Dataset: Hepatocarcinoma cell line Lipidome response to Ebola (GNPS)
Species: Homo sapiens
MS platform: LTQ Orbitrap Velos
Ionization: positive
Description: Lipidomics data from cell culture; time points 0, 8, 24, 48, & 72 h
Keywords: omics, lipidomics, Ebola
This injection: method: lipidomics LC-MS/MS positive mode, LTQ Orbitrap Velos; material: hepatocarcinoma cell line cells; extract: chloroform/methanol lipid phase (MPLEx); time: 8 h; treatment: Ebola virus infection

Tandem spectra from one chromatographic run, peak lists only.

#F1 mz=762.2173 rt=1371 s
strong | 149.045 283.049 343.016 281.051 301.059 299.062 361.027 417.035 221.085 357.067 282.052 300.062 151.042 225.043

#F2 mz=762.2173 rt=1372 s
strong | 505.102 283.042 507.096 506.107 281.034 282.041 431.116 433.106 432.084 504.098 284.018
weak | 430.073 285.060 429.066

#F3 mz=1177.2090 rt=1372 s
strong | 1143.240 1129.254 1041.238
weak | 1055.355 1161.218 953.171 967.272 1145.266 1040.263 1071.398 951.346 879.210 1054.690 965.080

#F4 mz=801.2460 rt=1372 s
strong | 184.067
weak | 782.751 185.109 783.785 186.129 659.733 714.622 499.344 756.608

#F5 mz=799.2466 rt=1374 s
strong | 184.048 657.661
weak | 781.816 739.581 658.697 740.595

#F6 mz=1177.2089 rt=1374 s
strong | 1142.262 1040.145 1128.140
weak | 1054.178 1141.397 1070.235 952.185 966.094 1144.083 1039.093 878.098 1159.664 1143.228 1160.415

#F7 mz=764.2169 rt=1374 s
strong | 149.045 283.048 301.059 151.042 361.027 419.033 343.015 345.013 363.024 302.059 284.048 344.016 223.081 281.051

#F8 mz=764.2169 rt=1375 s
strong | 507.207 283.030 509.121 284.046 433.131 506.148 508.163 285.103 505.182 282.058 432.073 281.100 431.179 301.043

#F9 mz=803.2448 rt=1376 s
strong | 184.099
weak | 679.687 785.897 759.617 185.010 760.601 785.109 413.214 714.985 401.052 743.538 538.453 616.867 767.803

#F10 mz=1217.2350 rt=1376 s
strong | 1129.206 1055.254 1200.112 783.774 571.259 1180.797 1159.041 1199.006 1181.918
weak | 1113.301 1122.709 841.178 1073.068 836.938

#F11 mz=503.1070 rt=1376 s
strong | 149.045 281.051 299.062 344.977 415.037
weak | 221.084 326.966 341.019 147.066 359.029 167.055 239.096 157.014

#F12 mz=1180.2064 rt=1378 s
strong | 1145.150 1131.221 1043.205
weak | 1163.168 1147.076 969.009 1057.334 1041.999 1073.310 1056.703 955.143 1041.057 1143.927 954.066

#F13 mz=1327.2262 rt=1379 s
strong | 1277.335 1189.383 1115.269 1101.241 1221.314 1293.275
weak | 1205.277 1203.379 1188.682 1220.078 1202.481 1100.192 1187.282 1013.258

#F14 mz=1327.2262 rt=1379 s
strong | 1276.244 1188.337 1220.349 1114.268 1292.271
weak | 1201.943 1187.116 1100.191 1204.220 1219.690 1026.301 1202.582 1239.163 609.311

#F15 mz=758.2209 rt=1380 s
strong | 281.051 299.062 149.045 341.018 359.029 415.037 221.084 355.070 225.043
weak | 344.977 429.089 239.095 285.009 326.966

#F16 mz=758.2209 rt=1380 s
strong | 503.077 281.053 429.094
weak | 298.995 355.068 340.999 415.080 359.125 221.064 264.968 519.187 741.221 295.112

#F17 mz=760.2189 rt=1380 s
strong | 149.045 281.051 299.062 221.084 359.029 417.035 341.017 283.049 301.059 343.016 225.043 361.026 282.051 355.070

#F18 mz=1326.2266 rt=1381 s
strong | 1275.340 1187.160 1219.286 1291.175 1201.291 1113.231 1099.205
weak | 1203.200 943.607 1011.140 1236.934 803.486 1173.245 1025.075

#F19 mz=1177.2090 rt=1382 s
strong | 1161.159 1041.047 1143.359 1129.305 1054.894
weak | 1145.352 1142.363 900.134 953.148 1071.236 898.836 967.109 868.035 548.213

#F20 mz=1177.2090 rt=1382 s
strong | 1128.231 1142.447 1040.138 1160.276 1144.237 1070.072 1054.449 1141.712 966.256
weak | 952.249 1053.317 1117.854 1140.790 1014.995

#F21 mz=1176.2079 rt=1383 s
strong | 1159.248 1039.211 1127.320 1141.273 1143.212
weak | 1053.365 1069.257 1088.250 1157.871 951.223 965.210 1052.692 817.179 891.406

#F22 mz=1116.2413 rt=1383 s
strong | 994.288 1010.252 993.433
weak | 1068.423 906.354 1100.427 1009.171 1082.399 980.303 1099.714 905.540 1084.437 1067.775 892.183

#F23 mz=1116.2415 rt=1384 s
strong | 993.170 1009.217 1067.085 1099.091
weak | 905.071 979.095 992.493 1081.043 1083.145 1008.555 891.151 831.163 1028.137 817.077

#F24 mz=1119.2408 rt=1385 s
strong | 996.299 1012.275 1102.309 1070.226 995.462
weak | 908.237 982.274 1084.424 1011.196 1086.499 994.279 907.254 894.174 981.250

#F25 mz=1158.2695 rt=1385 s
strong | 1099.066 1142.005 937.021 1097.871 507.554 1074.708 654.751 1060.064
weak | 803.117 1039.340 1071.184 791.860 1055.279 927.782

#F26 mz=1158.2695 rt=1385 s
strong | 996.392 1072.844 970.766 1027.943 823.379 1084.732 1149.123 885.378 1058.277 993.277 810.919 1100.507 1069.969 1053.233

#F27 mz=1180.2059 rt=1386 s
strong | 1163.224 1145.407 1131.229 1120.924 824.576 1123.138 1043.073 475.262 1049.742 1097.807 1119.985 969.287
weak | 843.776 1135.994

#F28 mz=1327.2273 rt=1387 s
strong | 1293.302 1203.100 1189.169 1276.755 1277.418 1205.177 1220.925 1101.121 1115.302 1131.311 1043.104
weak | 1188.124 1100.410 1310.181

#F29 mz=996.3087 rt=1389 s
strong | 355.072 359.029 299.061 281.050 138.904 207.209 962.037 194.768 95.880
weak | 448.015 504.757 549.963 120.918 550.692

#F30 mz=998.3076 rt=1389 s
strong | 355.130 371.119 445.197 356.119 357.147 447.183 373.175 341.168 431.190 429.154 446.256 372.181 343.064 342.110

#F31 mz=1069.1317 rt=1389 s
strong | 1054.238 966.134
weak | 1053.420 892.058 965.187 878.211 1009.919 907.989 1055.141 982.310

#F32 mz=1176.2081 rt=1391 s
strong | 1159.015 1143.582 842.631 1053.457 1127.441 825.599 910.017 790.555 1072.518 904.675 577.831
weak | 889.849 1086.127 329.893

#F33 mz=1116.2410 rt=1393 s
strong | 1082.230 1068.302 980.235 1100.196
weak | 994.298 906.286 1084.290 892.198 1067.535 1010.377 979.366 832.203 993.364 1083.256

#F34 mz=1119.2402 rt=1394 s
strong | 1084.249 1070.375 1102.285
weak | 996.297 982.242 1086.363 908.274 995.394 981.419 1101.164 894.176 1012.319 1085.342 1069.584

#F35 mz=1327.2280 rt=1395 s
strong | 1277.168 1189.274 1293.171
weak | 1221.185 1310.527 1101.117 1203.193 1187.641 1205.207 1204.558 1142.892 1130.524 1115.397 1275.894

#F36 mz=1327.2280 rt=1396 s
strong | 1188.161 1276.255 1292.314 1275.579
weak | 1202.220 1242.141 1220.101 1100.137 1204.220 1291.632 1114.063 1203.444 1201.438 1114.713

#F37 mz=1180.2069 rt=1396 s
strong | 1162.226 1120.877 1163.530 1144.435 835.910 1057.155 760.602 640.439 1077.717 1117.638 986.566 616.691 828.569 1136.954

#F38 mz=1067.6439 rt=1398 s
strong | 955.520 899.458 843.395
weak | 956.523 1011.583 900.462 787.333 844.398 1012.585 788.335

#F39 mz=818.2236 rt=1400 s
strong | 184.074 355.071
weak | 185.077 221.085 281.052 299.062 149.045 285.010 359.029 341.018 415.038 225.044 239.095 186.078

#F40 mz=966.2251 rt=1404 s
strong | 668.957 149.045 221.085 594.938 534.971 460.952 239.095 225.043
weak | 281.051 400.985 299.062 147.066 167.056 475.003

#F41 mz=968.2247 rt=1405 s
strong | 149.045 670.955 221.085 596.936 669.956 536.969 668.956 225.043 239.095
weak | 595.938 594.939 299.062 534.970 460.952

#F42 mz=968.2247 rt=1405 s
strong | 935.216 951.172
weak | 847.142 934.340 773.130 949.954 846.297 759.132

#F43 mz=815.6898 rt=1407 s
strong | 184.058 797.811 185.074
weak | 815.685 186.111 796.828

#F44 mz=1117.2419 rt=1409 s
strong | 981.293 1069.315 1085.240 907.225 995.236 893.161 1083.403 1011.334
weak | 980.402 1068.545 1101.245 892.287 1099.881 1010.152

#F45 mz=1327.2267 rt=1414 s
strong | 1205.192 1189.194 1293.341 1277.250 1221.343 1220.498 1203.337 1101.197 1115.196
weak | 1292.622 1219.500 1100.459 1188.269 1276.579

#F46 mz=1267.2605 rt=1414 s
strong | 1217.210 1233.289 1129.082
weak | 1232.275 1142.886 1143.572 835.820 1040.039 1055.151 1041.152 1252.392 1054.342 1209.885 877.065

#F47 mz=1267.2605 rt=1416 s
strong | 1216.357 1232.311 1127.774
weak | 1128.446 1231.647 1053.879 1215.423 1040.342 846.714 966.237 1142.041 1036.857 1144.303 1249.063

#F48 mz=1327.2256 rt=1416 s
strong | 1276.214 1204.094 1188.356 1220.415 1292.425 1219.680 1100.203
weak | 1291.706 1114.337 1187.682 1327.225 1012.322 1201.747 1202.439

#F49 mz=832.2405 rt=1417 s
strong | 355.071 221.085 281.052 299.062 149.045
weak | 415.037 285.010 341.018 359.029 225.043 239.095 400.985 344.977 266.999

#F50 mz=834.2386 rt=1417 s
strong | 355.070 357.068 221.085 149.045 281.052 356.071 299.062 285.010 225.043 239.095
weak | 341.018 359.029 283.049 301.059

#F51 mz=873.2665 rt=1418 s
strong | 731.674 813.716 829.637 830.759 732.693 814.627
weak | 855.857 855.038 507.351 750.827 690.678 586.394 864.738 749.714

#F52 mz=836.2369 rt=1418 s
strong | 357.068 652.601 355.070 149.045 221.084 356.071 358.069 283.048 281.051 301.060 299.062 223.081 359.064 225.043

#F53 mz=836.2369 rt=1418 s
strong | 357.087 356.076 355.099 358.083 776.648 359.051
weak | 283.037 505.112 281.021 431.183 777.695 282.037 506.122 507.083

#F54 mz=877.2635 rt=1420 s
strong | 735.753 736.772 817.833 818.657 694.741
weak | 395.424 637.507 790.055 519.355 535.251 659.792 858.587 268.937 578.423

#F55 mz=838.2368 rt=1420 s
strong | 778.609 654.616
weak | 146.982 779.616 357.068 359.066 358.068 655.620 632.635 301.060 221.085 149.045 283.049 356.073

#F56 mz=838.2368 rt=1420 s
strong | 778.768 779.766
weak | 357.119 359.091 358.106 356.133 654.751 355.145 283.089 507.213 360.093

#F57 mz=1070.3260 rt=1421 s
strong | 1014.635 371.049 355.087 445.080 429.092 341.070 372.158 446.186 356.065 1015.688
weak | 430.059 267.044 280.994 520.152

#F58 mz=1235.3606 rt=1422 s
strong | 1187.420 1201.310 429.108 1127.365 1216.530 813.967 430.384
weak | 1113.272 837.741 1186.123 670.935 1175.977 828.283 1063.790

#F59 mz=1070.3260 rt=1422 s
strong | 957.527 956.522
weak | 901.462 958.528 1013.590 900.467 845.422 902.466

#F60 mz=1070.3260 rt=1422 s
strong | 1013.746
weak | 1014.736 371.097 445.116 1012.890 957.687 355.092 429.090 340.983 519.180 281.086 267.041 503.249 325.058

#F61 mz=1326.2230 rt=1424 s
strong | 1276.308 1309.052 1239.084 1242.320 1272.330 1041.118 1220.172 838.701 812.558 1061.154 811.809 1267.077 1189.238 1204.367

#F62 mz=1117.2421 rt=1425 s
strong | 837.909 1011.321 995.358 1105.620 1083.500 1076.357 1069.047 1030.103 1029.163 1033.137 853.536 1008.764 1100.046 955.068

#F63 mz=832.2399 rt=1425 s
strong | 355.070 221.085 281.051 299.062 149.045
weak | 285.010 341.018 415.037 359.029 225.043 239.095 400.985 344.977 266.999

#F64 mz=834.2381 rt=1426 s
strong | 355.070 221.085 357.068 149.045 281.051 299.062 356.071 225.043
weak | 285.010 359.030 415.037 239.095 417.036 283.049

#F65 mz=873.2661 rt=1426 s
strong | 813.827 814.794 855.614 689.706 812.847 690.865 575.543
weak | 599.579 573.773 827.680 522.517 830.714 445.512 829.804

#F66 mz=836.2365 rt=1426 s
strong | 652.601 357.068 221.085 776.593
weak | 356.071 355.070 149.045 653.606 301.059 281.051 358.067 283.048 300.063 223.080

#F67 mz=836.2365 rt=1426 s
strong | 776.680 777.625 357.090
weak | 356.056 355.043 358.141 359.048 283.025 281.070 507.155 819.198 431.162 505.127 506.146

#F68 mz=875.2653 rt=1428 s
strong | 815.710 816.815
weak | 857.012 691.567 575.571 692.748 599.541 845.072 857.791 421.331 625.580 501.408 786.710 747.561

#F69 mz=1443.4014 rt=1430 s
strong | 1409.363 1408.399 1356.170 355.083 429.114
weak | 356.099 504.289 1427.347 1443.382 341.068 343.210 505.287 342.100 1221.994

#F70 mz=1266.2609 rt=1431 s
strong | 1216.329 1128.256 1232.417 1179.118 1231.802
weak | 1160.363 1206.806 1053.398 1215.223 1040.372 1249.972 1054.437 1127.388 837.985

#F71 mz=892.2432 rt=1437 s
strong | 355.070 341.018 359.029 221.085 281.051 149.045 299.062 225.043 285.010 429.089
weak | 239.095 415.037 400.985 266.999

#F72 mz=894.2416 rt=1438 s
strong | 355.070 221.085 359.029 341.018 149.045 281.051 357.068 225.043 299.062 356.071 285.010 361.025 343.016 184.074

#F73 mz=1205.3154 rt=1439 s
strong | 371.093 1118.050 445.126 446.241 355.164 341.098 1118.915 357.128 373.218 431.091 1145.763 1171.200 1188.228 447.145

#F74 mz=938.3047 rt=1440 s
strong | 237.080
weak | 238.080 239.076 223.064 311.099 221.085 163.061 149.045

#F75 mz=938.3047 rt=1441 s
strong | 237.117 238.072
weak | 239.086 311.147 355.126 371.229 609.321 207.185 313.163 312.135 385.116 373.088 281.034 853.856

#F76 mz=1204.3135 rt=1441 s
strong | 355.039 1117.016 429.189 445.118 341.068 356.149 371.176 446.168 372.097 430.138 1116.356 269.119 1120.960 519.798

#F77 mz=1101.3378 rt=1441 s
strong | 237.079
weak | 238.080 239.076 223.064 311.099 163.060 207.069 149.045 225.046

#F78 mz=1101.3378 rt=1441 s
strong | 1053.383 1052.752
weak | 831.414 237.060 1051.726 1039.186 757.314 830.429

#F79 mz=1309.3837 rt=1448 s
strong | 1221.984 1261.436 355.038 429.115 1260.751 1275.073 281.114 431.149 1134.243 356.082 1259.834 1222.625 430.055 1092.806

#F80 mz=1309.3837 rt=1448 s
strong | 1221.080 1260.497 355.197 503.221 1291.936 430.276 1274.707
weak | 1257.788 504.363 429.029 1248.950 837.869 356.212 1222.288

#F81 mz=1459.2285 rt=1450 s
strong | 1323.149 1337.128 1411.345 1372.054 1281.128 869.505 1147.071 1235.149 597.723 1057.996 1176.642 842.393 894.554 1248.071

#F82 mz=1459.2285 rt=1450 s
strong | 1336.312 1424.250 1322.293 1410.357 1352.205 1248.359 1335.382
weak | 1234.187 1426.334 1321.327 1160.192 1173.936 1247.496 1441.911

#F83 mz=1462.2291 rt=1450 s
strong | 1427.548 1355.079 967.083 1236.258 1412.780 1429.443 1325.293 1337.392 897.208 1366.272
weak | 1265.092 869.543 1300.268 1415.262

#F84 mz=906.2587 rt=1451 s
strong | 355.071 341.018 359.029 221.085 149.045 281.052 299.062 225.043 429.089 285.010
weak | 239.095 415.037 400.985 266.999

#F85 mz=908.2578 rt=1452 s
strong | 355.070 221.085 149.045 341.018 359.029 225.043 357.068 356.071 281.051 299.062 285.010 361.026 342.018 343.017

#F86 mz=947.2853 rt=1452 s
strong | 929.721 930.652 904.801 932.040 868.742 911.920 817.811 902.567 863.938 913.328 897.072 888.373
weak | 635.173 235.189

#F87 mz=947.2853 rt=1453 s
strong | 929.817 886.742 865.066 646.575 918.395 630.886 575.397 691.646 887.756 759.392 645.426 868.763 537.259 355.166

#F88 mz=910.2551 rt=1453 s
strong | 357.068 221.085 149.045 343.016 361.026 355.070 225.043 281.052 356.070 341.018 359.031 360.029 342.018 223.081

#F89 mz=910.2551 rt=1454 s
strong | 431.126 430.155 357.103 432.151 429.148 433.126 355.076 356.113
weak | 358.089 343.094 359.080 341.066 342.067 281.114

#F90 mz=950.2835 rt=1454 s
strong | 932.512 865.639 864.667 923.862 910.610 934.476 888.749 905.279 886.951 922.806 316.349 429.221 868.834 619.490

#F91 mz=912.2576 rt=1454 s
strong | 431.121 432.121 433.123 357.133 430.136 358.102 434.117 359.102 356.083
weak | 429.118 355.098 343.075 344.033 894.104
